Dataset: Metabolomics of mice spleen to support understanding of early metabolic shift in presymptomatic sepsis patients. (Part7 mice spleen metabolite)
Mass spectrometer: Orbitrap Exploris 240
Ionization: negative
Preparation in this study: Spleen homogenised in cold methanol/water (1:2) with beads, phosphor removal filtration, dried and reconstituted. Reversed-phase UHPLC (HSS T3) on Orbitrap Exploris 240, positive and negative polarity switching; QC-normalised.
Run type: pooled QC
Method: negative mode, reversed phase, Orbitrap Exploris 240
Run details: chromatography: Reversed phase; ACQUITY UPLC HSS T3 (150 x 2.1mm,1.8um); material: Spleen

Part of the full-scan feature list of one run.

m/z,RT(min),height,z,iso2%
510.133,9.26,1.0e5,-,-
520.161,9.26,9.2e4,-,-
699.962,9.26,8.4e4,-,-
472.072,9.26,5.9e4,-,-
408.101,9.27,4.2e5,1,32
421.078,9.27,2.3e5,1,33
373.204,9.27,1.2e5,-,-
418.130,9.27,1.2e5,-,-
434.049,9.27,1.1e5,-,-
223.901,9.27,1.1e5,-,-
402.066,9.27,8.9e4,-,-
431.107,9.27,8.4e4,-,-
470.074,9.27,7.4e4,-,-
436.046,9.27,6.0e4,-,-
476.088,9.27,6.0e4,-,-
250.145,9.31,7.5e4,-,-
371.292,9.31,7.0e4,-,-
610.810,9.31,5.5e4,-,-
223.901,9.34,1.2e5,-,-
485.279,9.36,4.6e5,1,-
223.901,9.41,1.0e5,-,-
529.306,9.42,3.0e5,1,-
482.166,9.42,2.2e5,1,55
361.167,9.42,7.0e4,-,-
119.908,9.44,3.1e5,-,-
492.195,9.44,1.8e5,1,31
183.856,9.44,1.2e5,-,-
505.173,9.44,8.9e4,-,-
397.139,9.44,5.4e4,-,-
461.160,9.45,1.2e5,-,-
410.162,9.45,1.1e5,-,-
539.102,9.45,1.1e5,-,-
223.901,9.45,1.1e5,-,-
607.090,9.45,6.9e4,-,-
393.172,9.46,3.0e5,1,-
471.115,9.46,1.2e5,-,-
502.224,9.46,7.4e4,-,-
675.078,9.46,5.8e4,-,-
666.060,9.48,5.6e4,-,-
573.332,9.49,2.0e5,1,-
617.358,9.54,1.2e5,-,-
661.384,9.59,7.3e4,-,-
223.902,9.60,1.3e5,-,-
353.849,9.60,5.5e4,-,-
219.951,9.66,1.0e5,-,-
312.836,9.68,5.6e4,-,-
200.859,9.77,1.4e5,-,-
312.836,9.77,6.5e4,-,-
201.867,9.77,6.3e4,-,-
223.901,9.93,1.1e5,-,-
606.039,9.98,3.5e5,1,33
596.010,9.98,2.0e5,1,46
588.331,10.02,2.2e5,1,-
223.901,10.02,1.1e5,-,-
171.947,10.02,6.5e4,-,-
407.187,10.04,1.3e5,-,-
564.331,10.04,1.1e5,-,-
485.130,10.04,6.8e4,-,-
328.099,10.05,3.3e5,1,-
341.076,10.05,1.0e5,-,-
380.070,10.05,5.9e4,-,-
299.096,10.05,5.7e4,-,-
318.070,10.06,7.4e4,-,-
390.098,10.06,6.2e4,-,-
312.836,10.10,8.6e4,-,-
219.951,10.12,1.1e5,-,-
511.829,10.12,7.5e4,-,-
223.902,10.13,1.3e5,-,-
201.867,10.18,6.8e4,-,-
175.962,10.24,7.0e4,-,-
381.232,10.26,3.8e5,1,-
235.827,10.26,5.5e4,-,-
123.902,10.27,2.7e5,-,-
223.901,10.34,1.3e5,-,-
384.935,10.36,6.4e4,-,-
219.951,10.45,1.0e5,-,-
425.258,10.46,2.7e5,1,-
469.284,10.59,2.0e5,1,-
147.947,10.61,7.9e4,-,-
223.902,10.62,1.3e5,-,-
102.934,10.62,1.0e5,-,-
362.941,10.64,6.4e4,-,-
212.921,10.69,6.2e4,-,-
219.951,10.70,1.2e5,-,-
513.311,10.72,1.1e5,-,-
133.907,10.78,1.8e5,-,-
321.211,10.81,7.8e4,-,-
557.337,10.85,5.9e4,-,-
219.951,10.86,1.0e5,-,-
349.867,10.87,5.9e4,-,-
462.879,10.90,8.4e4,-,-
200.859,10.94,1.6e5,-,-
353.849,10.96,6.1e4,-,-
223.901,11.02,1.4e5,-,-
219.951,11.04,1.0e5,-,-
654.806,11.08,5.5e4,-,-
219.951,11.12,1.0e5,-,-
223.901,11.19,1.3e5,-,-
200.859,11.27,1.3e5,-,-
171.947,11.27,6.2e4,-,-
116.929,11.28,1.8e5,-,-
312.836,11.28,6.3e4,-,-
316.801,11.29,5.7e4,-,-
205.014,11.31,6.2e4,-,-
747.692,11.31,5.9e4,-,-
223.901,11.32,1.1e5,-,-
462.879,11.32,7.5e4,-,-
219.951,11.46,1.3e5,-,-
223.901,11.48,1.2e5,-,-
657.749,11.48,6.1e4,-,-
738.767,11.54,5.4e4,-,-
219.952,11.56,1.1e5,-,-
102.934,11.59,8.7e4,-,-
102.949,11.60,3.9e5,-,-
462.879,11.72,8.4e4,-,-
223.902,11.74,1.5e5,-,-
680.058,11.75,1.2e5,1,43
670.029,11.75,7.3e4,-,-
582.881,11.78,5.6e4,-,-
201.867,11.93,5.8e4,-,-
241.914,11.94,8.4e4,-,-
223.902,12.05,1.4e5,-,-
235.827,12.11,5.5e4,-,-
219.951,12.30,1.1e5,-,-
305.860,12.33,5.5e4,-,-
223.901,12.34,1.3e5,-,-
102.934,12.47,8.4e4,-,-
223.902,12.53,1.3e5,-,-
241.914,12.61,1.0e5,-,-
285.853,12.71,5.7e4,-,-
673.742,12.74,5.6e4,-,-
312.836,12.77,7.9e4,-,-
223.901,12.79,1.3e5,-,-
102.934,12.81,8.3e4,-,-
353.849,12.81,6.0e4,-,-
304.909,12.83,1.0e5,-,-
462.878,12.85,8.1e4,-,-
102.933,12.92,8.9e4,-,-
200.859,12.95,1.6e5,-,-
212.921,12.95,6.2e4,-,-
235.827,12.95,6.2e4,-,-
304.915,12.95,6.0e4,-,-
259.872,12.95,5.8e4,-,-
175.962,12.96,8.3e4,-,-
454.135,13.01,1.2e5,1,68
464.164,13.01,1.1e5,-,-
474.193,13.04,6.7e4,-,-
171.947,13.10,6.4e4,-,-
462.878,13.37,8.6e4,-,-
511.828,13.44,7.5e4,-,-
136.892,13.44,5.5e4,-,-
304.915,13.66,5.9e4,-,-
175.962,13.83,6.4e4,-,-
474.193,13.88,5.5e4,-,-
223.902,13.89,1.4e5,-,-
219.951,13.91,1.4e5,-,-
462.878,14.02,6.1e4,-,-
175.962,14.07,6.4e4,-,-
165.894,14.10,6.0e4,-,-
101.934,14.27,3.8e5,-,-
312.836,14.27,7.6e4,-,-
464.164,14.40,2.4e5,1,28
474.193,14.41,3.4e5,1,-
450.184,14.41,1.6e5,1,-
219.951,14.41,1.3e5,-,-
473.190,14.41,6.4e4,-,-
487.170,14.43,7.4e4,-,-
712.459,14.43,6.0e4,-,-
461.217,14.43,5.8e4,-,-
425.170,14.44,3.2e5,1,-
383.189,14.44,2.4e5,1,-
402.164,14.44,1.9e5,1,44
454.135,14.44,1.6e5,1,-
444.106,14.44,9.1e4,-,-
102.932,14.44,8.4e4,-,-
446.103,14.44,8.2e4,-,-
199.851,14.44,7.1e4,-,-
440.156,14.44,6.8e4,-,-
410.198,14.44,6.3e4,-,-
460.213,14.46,1.9e5,-,-
470.198,14.46,7.8e4,1,-
445.239,14.46,6.2e4,-,-
456.132,14.47,1.0e5,-,-
86.947,14.60,5.7e4,-,-
524.776,14.61,6.1e4,-,-
304.915,14.62,5.4e4,-,-
